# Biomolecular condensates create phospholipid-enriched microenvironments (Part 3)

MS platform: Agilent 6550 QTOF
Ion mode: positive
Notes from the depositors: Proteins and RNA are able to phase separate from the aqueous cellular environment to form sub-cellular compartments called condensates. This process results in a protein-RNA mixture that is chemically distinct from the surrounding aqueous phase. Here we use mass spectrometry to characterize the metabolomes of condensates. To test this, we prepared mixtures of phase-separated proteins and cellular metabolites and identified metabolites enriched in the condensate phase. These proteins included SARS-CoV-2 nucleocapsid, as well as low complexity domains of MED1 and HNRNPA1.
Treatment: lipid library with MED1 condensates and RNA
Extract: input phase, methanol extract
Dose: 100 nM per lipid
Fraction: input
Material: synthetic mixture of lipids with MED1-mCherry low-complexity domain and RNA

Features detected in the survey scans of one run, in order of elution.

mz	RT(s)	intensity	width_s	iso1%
415.212	255	2.0e4	31	-
931.194	257	1.8e4	28	-
292.191	258	2.2e4	83	-
774.590	258	2.1e4	27	-
209.157	260	2.1e4	67	-
277.142	270	1.8e4	4	-
415.212	276	1.8e4	27	-
1036.771	277	2.4e4	23	-
557.097	280	1.8e4	10	-
774.590	283	1.9e4	12	-
122.096	284	1.9e4	15	-
774.590	295	1.9e4	17	-
291.263	297	1.9e4	25	-
183.077	306	2.1e4	7	-
209.156	313	1.8e4	11	-
368.255	314	1.7e4	17	-
1080.798	315	3.1e4	20	58
549.417	316	2.3e4	15	-
368.255	339	1.9e4	21	-
557.097	341	2.7e4	71	-
208.170	344	3.1e4	313	-
1124.824	347	3.7e4	13	57
557.415	355	2.4e4	7	-
1168.850	369	2.8e4	9	71
579.428	379	3.0e4	12	65
284.295	380	1.8e4	5	-
210.080	384	3.8e4	7	-
1212.876	391	2.2e4	6	-
901.237	392	1.8e4	13	-
317.057	393	2.0e4	11	-
601.441	400	4.1e4	13	62
312.191	405	1.9e4	24	-
236.097	410	1.9e4	13	-
368.255	414	2.0e4	72	-
623.454	417	3.7e4	12	72
249.108	423	3.9e4	44	-
233.114	427	1.9e4	18	-
901.238	430	3.9e4	24	-
609.146	430	3.7e4	22	-
629.153	430	1.8e4	9	-
645.467	436	3.7e4	12	70
331.260	439	2.8e4	12	-
166.087	449	2.3e4	8	-
226.180	452	2.0e4	22	-
667.480	453	4.0e4	11	69
274.274	454	1.8e4	16	-
182.081	457	1.8e4	4	-
282.207	465	4.0e4	41	-
427.389	465	2.1e4	8	-
188.091	467	1.7e4	9	-
188.075	467	1.3e4	13	-
689.493	468	2.8e4	12	75
130.159	468	2.4e4	50	-
155.081	468	1.9e4	10	-
224.122	469	2.2e4	8	-
236.166	469	1.6e4	12	-
239.164	470	1.2e4	7	-
629.153	471	2.9e4	69	-
198.150	471	1.2e4	6	-
148.097	472	3.8e4	10	-
272.080	472	2.0e4	7	-
176.095	473	2.2e4	12	-
275.111	473	2.2e4	10	-
270.158	473	1.4e4	7	-
399.358	474	3.5e4	11	-
275.175	474	2.8e4	61	-
280.193	474	1.1e4	5	-
253.133	475	1.8e4	9	-
323.135	475	1.5e4	9	-
321.315	480	1.9e4	4	-
370.257	480	1.2e4	10	-
383.131	481	1.5e4	5	-
711.506	485	2.0e4	11	72
188.075	486	1.3e4	76	-
144.066	488	2.6e4	18	-
362.059	488	1.4e4	20	-
424.270	490	3.0e4	9	-
192.122	490	1.8e4	7	-
86.096	490	1.6e4	6	-
442.282	490	1.5e4	5	-
747.535	491	3.0e4	13	84
425.287	491	2.4e4	39	-
408.275	491	1.3e4	14	-
168.102	494	1.6e4	82	-
205.159	494	1.0e4	13	-
130.123	495	1.2e4	15	-
223.169	495	9.5e3	7	-
139.122	496	1.8e4	55	-
240.232	496	1.5e4	6	-
393.057	496	1.3e4	19	-
257.176	496	1.1e4	10	-
299.222	496	1.1e4	12	-
271.192	496	9.4e3	8	-
185.161	497	1.5e4	37	-
327.252	497	1.1e4	12	-
261.144	497	1.0e4	5	-
167.081	498	1.7e4	44	-
349.144	498	1.2e4	7	-
249.185	498	9.5e3	8	-
125.107	499	2.1e4	51	-
229.119	499	1.2e4	5	-
314.182	500	2.2e4	11	-
359.184	500	1.4e4	10	-
229.142	500	1.0e4	7	-
191.106	500	1.0e4	12	-
332.184	501	3.4e4	24	-
319.137	501	2.2e4	8	-
153.064	501	1.9e4	24	-
376.211	501	1.4e4	9	-
733.519	501	1.3e4	6	-
346.010	501	1.0e4	9	-
337.062	501	1.0e4	10	-
200.053	502	1.2e4	5	-
222.148	502	1.1e4	7	-
214.033	503	2.3e4	6	-
335.232	503	1.3e4	73	-
307.150	503	1.1e4	7	-
391.019	504	2.5e4	26	-
236.172	505	1.5e4	11	-
188.091	505	1.4e4	65	-
192.050	506	4.2e4	12	-
236.166	506	1.6e4	28	-
224.165	506	1.2e4	69	-
769.548	507	2.1e4	14	80
146.045	507	1.6e4	8	-
239.125	507	1.1e4	9	-
271.187	508	1.5e4	14	-
775.594	510	1.2e4	50	-
250.144	510	1.0e4	48	-
229.144	511	1.2e4	50	-
204.121	511	1.0e4	14	-
134.081	511	9.9e3	14	-
192.122	512	2.4e4	10	-
181.052	512	9.8e3	46	-
346.010	513	1.1e4	35	-
208.159	514	4.1e4	9	-
173.056	514	3.1e4	16	-
420.332	514	2.9e4	131	31
249.221	514	2.1e4	93	-
138.091	515	3.6e4	108	-
121.051	515	2.6e4	109	-
255.232	515	2.2e4	94	-
315.260	515	1.5e4	9	-
276.191	515	1.5e4	57	-
228.232	515	1.3e4	50	-
257.211	515	1.2e4	47	-
259.198	515	1.1e4	48	-
355.286	515	9.0e3	43	-
196.170	516	2.1e4	62	-
171.141	516	1.5e4	75	-
370.257	516	1.4e4	69	-
297.278	516	1.4e4	65	-
181.122	516	1.2e4	59	-
341.304	516	9.7e3	44	-
301.228	516	9.3e3	4	-
165.114	516	8.7e3	28	-
232.154	516	8.6e3	43	-
349.346	516	8.5e3	32	-
415.212	517	2.4e4	103	-
335.331	517	2.1e4	87	-
149.060	517	2.1e4	87	-
241.181	517	2.0e4	72	-
200.129	517	1.3e4	46	-
239.132	517	1.2e4	33	-
255.158	517	1.1e4	41	-
357.240	517	1.0e4	8	-
308.279	517	9.9e3	44	-
197.119	517	8.1e3	40	-
265.215	517	7.7e3	9	-
149.023	518	3.4e4	113	-
338.342	518	3.1e4	76	-
222.120	518	2.5e4	87	-
89.070	518	2.4e4	103	-
792.628	518	2.4e4	62	66
224.128	518	2.4e4	85	-
297.242	518	1.6e4	75	-
284.295	518	1.2e4	46	-
327.289	518	1.1e4	44	-
273.209	518	9.8e3	41	-
195.108	518	9.4e3	45	-
354.285	518	8.8e3	43	-
253.215	518	8.6e3	39	-
152.072	518	8.3e3	41	-
191.072	518	8.3e3	7	-
279.160	519	3.2e4	104	-
238.144	519	3.2e4	68	-
209.155	519	3.1e4	112	-
307.300	519	2.6e4	75	31
241.216	519	2.4e4	107	-
209.189	519	2.1e4	95	-
255.194	519	1.9e4	75	-
285.242	519	1.5e4	66	-
278.183	519	1.4e4	58	-
282.279	519	1.3e4	46	-
250.988	519	1.3e4	35	-
243.160	519	1.1e4	47	-
243.195	519	1.1e4	46	-
246.171	519	1.0e4	47	-
585.430	519	1.0e4	47	-
229.179	519	1.0e4	44	-
372.240	519	9.4e3	42	-
238.180	519	9.2e3	28	-
198.151	519	8.6e3	42	-
177.061	519	8.5e3	10	-
221.189	519	8.4e3	37	-
166.094	519	7.4e3	18	-
410.254	520	3.8e4	9	31
292.191	520	3.5e4	74	-
213.149	520	1.7e4	74	-
428.266	520	1.5e4	9	-
394.260	520	1.5e4	9	-
442.280	520	1.4e4	8	-
224.209	520	1.4e4	65	-
275.237	520	1.1e4	47	-
259.157	520	9.9e3	21	-
250.182	520	9.8e3	44	-
72.080	520	9.6e3	4	-
275.164	520	9.2e3	42	-
279.194	520	9.2e3	44	-
305.273	520	9.1e3	42	-
286.240	520	7.8e3	5	-
227.200	521	2.4e4	110	-
354.230	521	2.1e4	83	-
254.175	521	1.9e4	75	-
235.170	521	1.9e4	39	-
197.154	521	1.8e4	76	-
285.206	521	1.7e4	67	-
236.166	521	1.7e4	47	-
283.264	521	1.6e4	69	-
313.273	521	1.5e4	69	-
89.035	521	1.3e4	48	-
170.118	521	1.1e4	41	-
211.132	521	1.0e4	42	-
341.269	521	9.0e3	42	-
355.319	521	8.7e3	41	-
254.145	521	8.2e3	38	-
269.247	522	2.3e4	84	-
269.139	522	2.3e4	80	-
213.185	522	2.2e4	105	-
199.169	522	1.7e4	89	-
267.159	522	1.7e4	87	-
289.251	522	1.5e4	72	-
271.227	522	1.4e4	65	-
130.123	522	1.3e4	24	-
791.563	522	1.3e4	13	99
299.222	522	1.3e4	49	-
303.269	522	1.2e4	49	-
279.269	522	1.1e4	46	-
313.146	522	9.9e3	39	-
216.159	522	8.4e3	39	-
281.248	522	8.4e3	40	-
300.255	522	7.7e3	37	-
219.173	523	1.6e4	69	-
299.258	523	1.4e4	62	-
363.165	523	1.2e4	11	-
236.130	523	1.1e4	45	-
432.241	523	1.0e4	59	-
386.255	523	9.3e3	40	-
219.063	523	8.5e3	15	-
344.283	523	7.4e3	34	-
233.190	523	7.3e3	34	-
358.210	524	3.2e4	8	-
185.154	525	1.2e4	50	-
185.117	525	1.0e4	15	-
230.175	525	1.0e4	44	-
580.132	525	6.1e3	5	-
206.079	526	2.8e4	32	-
252.240	526	2.2e4	91	-
342.227	526	1.9e4	88	37
265.253	526	1.5e4	68	-
239.126	526	1.3e4	9	-
281.138	526	8.3e3	35	-
235.204	526	7.3e3	31	-
167.094	527	3.9e4	12	-
269.211	527	2.1e4	87	-
146.045	527	1.9e4	15	-
283.224	527	1.9e4	72	-
217.083	527	1.8e4	37	-
408.274	527	1.3e4	33	-
176.103	527	1.1e4	48	-
342.060	527	1.1e4	11	-
58.064	527	1.0e4	20	-
238.225	527	1.0e4	45	-
275.256	527	9.4e3	45	-
156.078	527	8.6e3	35	-
392.285	527	7.7e3	38	-
268.236	527	6.1e3	11	-
116.107	528	3.2e4	56	-
922.010	528	1.0e4	47	-
252.126	528	8.4e3	21	-
440.299	528	6.6e3	13	-
353.233	529	2.1e4	102	-
302.039	529	1.1e4	11	-
141.112	529	8.2e3	19	-
416.218	529	7.7e3	36	-
256.128	529	6.8e3	31	-
226.075	530	1.5e4	10	-
338.233	530	1.4e4	85	-
148.096	530	1.1e4	12	-
301.230	530	9.4e3	27	-
612.093	530	7.7e3	8	-
634.076	530	6.7e3	6	-
287.189	530	5.9e3	8	-
391.284	531	1.6e4	67	-
261.242	531	1.2e4	45	-
426.288	531	1.1e4	41	-
183.101	531	1.1e4	46	-
202.180	531	1.1e4	11	-
265.214	531	8.1e3	26	-
265.143	531	6.7e3	21	-
214.121	531	6.4e3	30	-
329.234	531	5.2e3	10	-
148.061	532	4.2e4	23	-
163.076	532	1.3e4	47	-
356.244	532	8.3e3	39	-
137.096	532	7.1e3	32	-
188.128	532	6.9e3	35	-
777.546	532	5.1e3	4	-
426.213	532	3.5e4	15	27
410.219	532	2.4e4	17	27
352.231	532	2.1e4	107	-
324.217	532	1.4e4	69	-
215.128	532	1.3e4	49	-
194.101	532	1.3e4	26	-
235.130	532	1.1e4	25	-
444.224	532	1.0e4	14	-
194.116	532	1.0e4	26	-
285.171	532	1.0e4	44	-
358.221	532	1.0e4	24	-
339.289	532	7.7e3	38	-
329.272	532	7.3e3	10	-
458.240	532	7.2e3	8	-
292.225	532	6.7e3	6	-
267.066	532	6.7e3	4	-
247.130	532	6.6e3	30	-
369.302	532	5.9e3	29	-
263.235	534	3.4e4	97	-
215.067	534	2.1e4	12	-
287.230	534	1.4e4	42	-
196.135	534	8.3e3	41	-
212.022	534	8.1e3	9	-
337.234	534	6.2e3	22	-
42.033	534	6.1e3	6	-
356.317	534	5.3e3	5	-
60.044	534	4.2e4	412	-
313.236	534	1.6e4	81	-
253.143	534	1.5e4	69	-
289.142	534	7.3e3	24	-
169.122	534	5.4e3	8	-
114.066	536	2.3e4	14	-
259.158	536	9.3e3	23	-
172.097	536	8.2e3	35	-
317.284	536	8.1e3	40	-
252.166	536	7.3e3	11	-
210.154	536	7.0e3	26	-
333.314	536	6.3e3	11	-
115.123	536	6.3e3	24	-
324.188	536	5.7e3	21	-
272.190	536	5.6e3	15	-
376.211	537	1.0e4	36	-
813.574	537	7.7e3	10	76
207.174	537	5.6e3	26	-
396.239	537	1.5e4	11	-
316.177	537	6.0e3	25	-
319.290	537	6.0e3	13	-
228.200	537	5.9e3	32	-
193.122	537	5.9e3	28	-
183.077	538	3.1e4	11	-
104.070	538	1.9e4	13	-
153.063	538	1.4e4	46	-
359.184	538	1.0e4	37	-
184.047	538	9.5e3	32	-
303.199	538	8.6e3	35	-
211.170	538	7.5e3	30	-
444.258	538	6.9e3	9	-
297.204	538	6.7e3	7	-
414.249	538	6.6e3	9	-
217.122	538	6.6e3	21	-
74.059	538	6.4e3	8	-
331.133	538	6.4e3	26	-
647.102	538	5.7e3	5	-
328.252	538	5.2e3	20	-
142.122	538	5.1e3	17	-
740.464	539	4.2e4	17	39
216.124	539	2.5e4	11	-
313.195	539	2.1e4	66	-
205.159	539	1.3e4	50	-
335.147	539	1.3e4	15	-
412.235	539	1.2e4	10	-
64.015	539	9.4e3	42	-
95.085	539	8.5e3	42	-
713.012	539	8.3e3	6	-
711.014	539	8.0e3	5	-
376.994	539	7.9e3	6	-
278.209	539	7.8e3	23	-
299.182	539	7.1e3	26	-
215.101	539	6.8e3	11	-
309.123	539	6.5e3	8	-
270.248	539	6.3e3	29	-
207.135	539	6.1e3	28	-
